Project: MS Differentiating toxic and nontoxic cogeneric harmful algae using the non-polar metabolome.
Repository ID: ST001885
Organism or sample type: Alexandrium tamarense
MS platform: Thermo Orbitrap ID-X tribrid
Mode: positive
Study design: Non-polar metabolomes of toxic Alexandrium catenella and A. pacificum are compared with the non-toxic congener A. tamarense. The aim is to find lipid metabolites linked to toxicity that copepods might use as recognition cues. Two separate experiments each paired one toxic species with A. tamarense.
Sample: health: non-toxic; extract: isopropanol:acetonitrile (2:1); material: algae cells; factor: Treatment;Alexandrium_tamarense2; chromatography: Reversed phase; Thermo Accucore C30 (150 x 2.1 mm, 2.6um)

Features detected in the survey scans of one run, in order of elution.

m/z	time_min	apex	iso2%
668.489	2.68	1.9e6	-
644.489	2.68	1.3e6	-
880.540	2.68	1.0e6	-
976.651	2.68	7.4e5	-
830.614	2.69	3.9e6	-
642.473	2.69	1.7e6	-
708.484	2.69	1.6e6	-
666.473	2.69	1.2e6	-
690.473	2.69	1.2e6	-
869.648	2.69	7.7e5	-
712.514	2.69	6.3e5	-
593.442	2.70	3.0e6	-
756.541	2.70	2.5e6	21
368.425	2.70	2.0e6	-
655.489	2.70	1.1e6	-
770.557	2.70	7.5e5	-
502.410	2.70	6.9e5	-
502.389	2.70	6.8e5	-
974.564	2.70	6.8e5	-
698.557	2.71	4.9e6	11
656.510	2.71	4.9e6	9
712.573	2.71	3.7e6	-
730.583	2.71	3.5e6	-
828.599	2.71	2.9e6	-
611.452	2.71	1.8e6	-
561.415	2.71	1.3e6	-
660.484	2.71	1.2e6	-
388.342	2.71	1.2e6	-
654.515	2.71	7.6e5	-
173.449	2.71	7.1e5	-
810.573	2.71	6.9e5	-
645.492	2.71	6.8e5	-
798.507	2.71	6.6e5	-
565.404	2.71	6.3e5	-
583.415	2.72	4.6e6	10
832.573	2.72	3.7e6	-
792.541	2.72	2.8e6	-
436.342	2.72	2.5e6	-
393.298	2.72	2.4e6	-
416.373	2.72	2.1e6	-
478.389	2.72	1.6e6	-
724.557	2.72	1.3e6	-
654.494	2.72	1.2e6	-
492.405	2.72	1.0e6	-
453.394	2.72	8.9e5	-
423.383	2.72	8.8e5	-
571.429	2.72	8.5e5	-
458.420	2.72	7.6e5	-
709.487	2.72	7.5e5	-
495.441	2.72	6.9e5	-
609.452	2.72	6.5e5	-
392.288	2.73	3.3e6	-
625.425	2.73	1.1e6	-
279.159	2.73	6.8e5	-
1138.652	2.73	6.1e5	-
715.455	2.74	1.6e6	-
673.445	2.74	1.0e6	-
500.395	2.74	8.8e5	-
1276.705	2.74	8.2e5	-
695.428	2.74	8.0e5	-
671.428	2.74	7.2e5	-
811.532	2.74	7.0e5	-
661.465	2.74	6.7e5	-
691.476	2.74	6.3e5	-
259.190	2.74	6.1e5	-
742.637	2.75	4.1e6	11
765.603	2.75	3.8e6	11
760.647	2.75	3.5e6	14
647.450	2.75	3.4e6	35
381.298	2.75	3.0e6	-
708.416	2.75	2.8e6	-
621.311	2.75	2.8e6	-
722.431	2.75	2.5e6	-
955.539	2.75	2.5e6	-
643.293	2.75	2.2e6	-
746.596	2.75	1.5e6	-
697.444	2.75	1.5e6	-
666.369	2.75	1.5e6	-
647.428	2.75	1.4e6	-
540.499	2.75	1.3e6	-
759.651	2.75	1.1e6	-
741.640	2.75	1.0e6	-
739.606	2.75	9.2e5	-
764.606	2.75	8.7e5	-
402.339	2.75	8.0e5	-
625.446	2.75	7.1e5	-
606.509	2.75	6.8e5	-
666.494	2.75	6.5e5	-
505.350	2.75	6.3e5	-
772.500	2.76	5.1e6	17
710.499	2.76	3.4e6	-
760.500	2.76	1.8e6	-
699.460	2.76	1.7e6	-
694.466	2.76	1.4e6	34
701.439	2.76	1.2e6	-
359.316	2.76	8.8e5	-
777.456	2.76	8.2e5	-
545.454	2.76	6.7e5	-
962.584	2.76	6.5e5	-
724.515	2.76	6.1e5	-
